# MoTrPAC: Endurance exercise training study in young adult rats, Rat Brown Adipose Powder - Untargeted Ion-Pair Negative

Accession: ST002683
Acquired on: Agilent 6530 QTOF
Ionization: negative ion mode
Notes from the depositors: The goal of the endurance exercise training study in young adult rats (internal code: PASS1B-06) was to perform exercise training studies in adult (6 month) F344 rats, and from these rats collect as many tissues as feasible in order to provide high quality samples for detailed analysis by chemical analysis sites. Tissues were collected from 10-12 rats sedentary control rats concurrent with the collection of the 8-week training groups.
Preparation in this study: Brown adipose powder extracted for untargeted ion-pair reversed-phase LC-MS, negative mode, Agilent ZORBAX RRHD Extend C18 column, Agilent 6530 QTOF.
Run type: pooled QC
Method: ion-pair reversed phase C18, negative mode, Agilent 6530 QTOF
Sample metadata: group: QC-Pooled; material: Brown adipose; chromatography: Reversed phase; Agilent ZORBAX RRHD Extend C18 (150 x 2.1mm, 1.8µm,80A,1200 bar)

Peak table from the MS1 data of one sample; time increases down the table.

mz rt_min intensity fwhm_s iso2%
293.051 2.01 3.9e3 9 -
510.935 2.01 3.2e3 19 -
534.922 2.01 2.2e3 14 -
374.928 2.01 2.1e3 20 -
250.973 2.03 6.4e3 13 -
392.966 2.03 5.0e3 30 -
416.976 2.03 4.2e3 19 -
408.963 2.03 3.2e3 11 -
252.968 2.03 3.1e3 11 -
232.869 2.03 2.7e3 19 -
644.987 2.03 2.1e3 15 -
296.901 2.03 2.1e3 23 -
518.952 2.03 1.9e3 26 -
397.005 2.04 7.7e3 12 -
414.978 2.04 5.8e3 11 -
490.966 2.04 4.4e3 12 -
315.003 2.04 3.9e3 10 -
572.965 2.04 3.6e3 9 -
220.009 2.04 2.4e3 10 -
450.921 2.04 2.2e3 16 -
274.949 2.04 2.1e3 10 -
738.951 2.04 2.0e3 26 -
614.977 2.04 2.0e3 8 -
332.976 2.06 6.0e3 12 -
496.976 2.06 4.3e3 9 -
321.019 2.06 4.1e3 11 -
498.984 2.06 3.3e3 13 -
508.938 2.06 3.2e3 9 -
232.999 2.06 2.8e3 11 -
598.957 2.06 2.2e3 23 -
674.940 2.06 2.1e3 20 61
494.940 2.06 2.0e3 6 -
1038.933 2.08 2.7e3 36 -
338.058 2.13 5.2e3 11 -
420.059 2.13 3.4e3 12 -
262.070 2.13 2.9e3 11 -
347.085 2.13 2.1e3 11 -
497.153 2.14 2.7e3 9 -
409.130 2.16 3.2e3 9 -
356.030 2.16 2.5e3 10 -
433.123 2.16 2.3e3 7 -
339.163 2.18 8.9e3 8 -
360.131 2.18 4.3e3 9 -
348.194 2.18 3.5e3 8 -
491.132 2.18 2.6e3 9 -
369.161 2.18 2.3e3 7 -
459.119 2.18 2.3e3 12 -
695.306 2.18 2.1e3 6 -
421.165 2.18 2.0e3 6 -
196.029 2.18 2.0e3 9 -
333.143 2.19 7.9e3 7 -
283.164 2.19 7.2e3 7 -
486.222 2.19 6.7e3 7 -
295.204 2.19 5.8e3 8 -
415.148 2.19 5.2e3 9 -
392.152 2.19 5.0e3 8 -
492.242 2.19 4.8e3 7 -
448.282 2.19 4.1e3 6 -
310.123 2.19 4.0e3 9 -
342.173 2.19 3.9e3 7 -
424.178 2.19 2.6e3 10 -
471.163 2.19 2.5e3 6 -
612.198 2.19 2.5e3 4 -
600.154 2.19 2.4e3 5 -
545.229 2.19 2.4e3 7 -
385.140 2.19 2.4e3 4 -
418.158 2.19 2.1e3 8 -
327.062 2.19 1.9e3 9 -
442.153 2.19 1.9e3 11 -
442.263 2.21 7.3e3 6 -
316.171 2.21 4.7e3 8 -
645.319 2.21 3.2e3 5 -
457.182 2.21 3.2e3 8 -
595.339 2.21 3.1e3 5 -
495.252 2.21 3.0e3 7 -
504.195 2.21 2.9e3 5 -
568.226 2.21 2.8e3 9 -
639.299 2.21 2.6e3 6 -
475.155 2.21 2.6e3 7 -
250.952 2.21 2.5e3 10 -
501.271 2.21 2.4e3 7 -
601.360 2.21 2.4e3 4 -
427.102 2.21 2.2e3 9 -
473.065 2.21 2.2e3 12 -
689.287 2.21 2.1e3 4 -
513.224 2.21 2.1e3 5 -
607.163 2.21 1.9e3 5 -
436.243 2.23 5.8e3 6 -
325.043 2.23 5.7e3 9 -
354.082 2.23 4.4e3 7 -
480.201 2.23 3.3e3 6 -
463.201 2.23 2.5e3 10 -
398.063 2.23 2.0e3 10 -
574.244 2.23 2.0e3 8 -
304.103 2.24 5.0e3 9 -
236.002 2.24 2.6e3 10 -
481.135 2.26 2.3e3 8 -
404.081 2.26 2.0e3 11 -
463.014 2.28 3.0e3 4 -
540.108 2.28 2.0e3 13 -
424.139 2.28 2.0e3 13 -
458.103 2.29 4.8e3 10 -
398.982 2.29 3.6e3 7 -
556.973 2.29 2.6e3 4 -
554.058 2.29 2.4e3 5 -
376.100 2.31 6.6e3 25 -
634.068 2.31 2.4e3 13 -
546.041 2.31 2.4e3 13 -
616.093 2.31 2.3e3 5 -
390.051 2.31 2.1e3 24 -
558.077 2.31 2.0e3 16 -
529.177 2.33 5.3e3 22 -
547.150 2.33 5.0e3 12 -
470.057 2.33 4.7e3 25 -
394.073 2.33 3.9e3 23 -
623.134 2.33 3.3e3 22 -
535.199 2.33 3.2e3 22 -
611.178 2.33 2.8e3 23 -
511.105 2.33 2.2e3 23 -
294.097 2.34 9.5e3 24 -
132.924 2.34 8.4e3 16 -
453.194 2.34 6.7e3 12 -
606.271 2.34 4.9e3 10 -
523.158 2.34 4.5e3 19 -
471.165 2.34 3.2e3 12 -
548.258 2.34 2.9e3 7 -
215.065 2.34 2.9e3 9 -
700.227 2.34 2.9e3 12 -
300.115 2.34 2.4e3 21 -
549.147 2.34 2.3e3 21 -
218.111 2.36 8.6e3 14 -
212.091 2.36 8.1e3 21 -
465.146 2.36 7.2e3 10 44
368.077 2.36 7.2e3 12 -
423.084 2.36 5.7e3 11 -
306.051 2.36 5.0e3 21 -
310.151 2.36 5.0e3 9 -
115.921 2.36 4.9e3 15 -
283.104 2.36 4.9e3 8 -
618.222 2.36 4.7e3 10 -
582.180 2.36 4.3e3 9 -
600.153 2.36 4.2e3 8 56
447.279 2.36 4.2e3 7 -
695.316 2.36 4.2e3 8 52
689.295 2.36 3.8e3 8 52
459.126 2.36 3.8e3 9 -
441.057 2.36 3.4e3 8 -
555.235 2.36 3.2e3 9 -
523.263 2.36 3.1e3 9 -
620.220 2.36 3.1e3 9 -
370.186 2.36 3.0e3 10 -
629.153 2.36 2.9e3 20 -
276.025 2.36 2.6e3 19 -
588.202 2.36 2.4e3 11 -
438.052 2.36 2.3e3 5 -
569.187 2.36 2.3e3 7 -
271.006 2.36 2.3e3 11 -
588.113 2.36 2.3e3 8 -
252.048 2.36 2.2e3 21 -
553.168 2.36 2.2e3 12 -
390.055 2.36 2.0e3 7 -
435.037 2.36 1.9e3 7 -
383.143 2.38 8.8e3 8 39
613.312 2.38 8.6e3 6 49
748.416 2.38 7.0e3 7 -
114.935 2.38 6.5e3 15 -
377.123 2.38 6.4e3 8 -
754.435 2.38 6.3e3 6 -
316.172 2.38 6.2e3 7 -
542.239 2.38 6.2e3 8 -
619.332 2.38 6.1e3 7 40
536.219 2.38 5.9e3 9 61
607.378 2.38 5.6e3 6 -
671.324 2.38 5.1e3 8 -
766.388 2.38 4.9e3 7 -
448.192 2.38 4.8e3 7 -
379.174 2.38 4.8e3 8 -
429.103 2.38 4.7e3 9 -
462.233 2.38 4.6e3 7 -
683.362 2.38 4.6e3 7 -
760.368 2.38 4.4e3 7 -
600.357 2.38 4.3e3 6 -
772.410 2.38 4.3e3 5 -
594.337 2.38 4.2e3 7 -
594.135 2.38 4.1e3 7 -
760.455 2.38 3.7e3 6 -
576.162 2.38 3.7e3 9 -
612.202 2.38 3.4e3 9 -
612.303 2.38 3.4e3 5 -
564.182 2.38 3.3e3 7 -
544.237 2.38 3.1e3 8 -
417.066 2.38 3.1e3 10 -
583.299 2.38 2.9e3 6 -
753.232 2.38 2.9e3 6 -
665.304 2.38 2.9e3 8 -
549.218 2.38 2.8e3 9 -
701.335 2.38 2.8e3 6 -
901.492 2.38 2.7e3 6 -
609.289 2.38 2.7e3 5 -
907.512 2.38 2.7e3 5 -
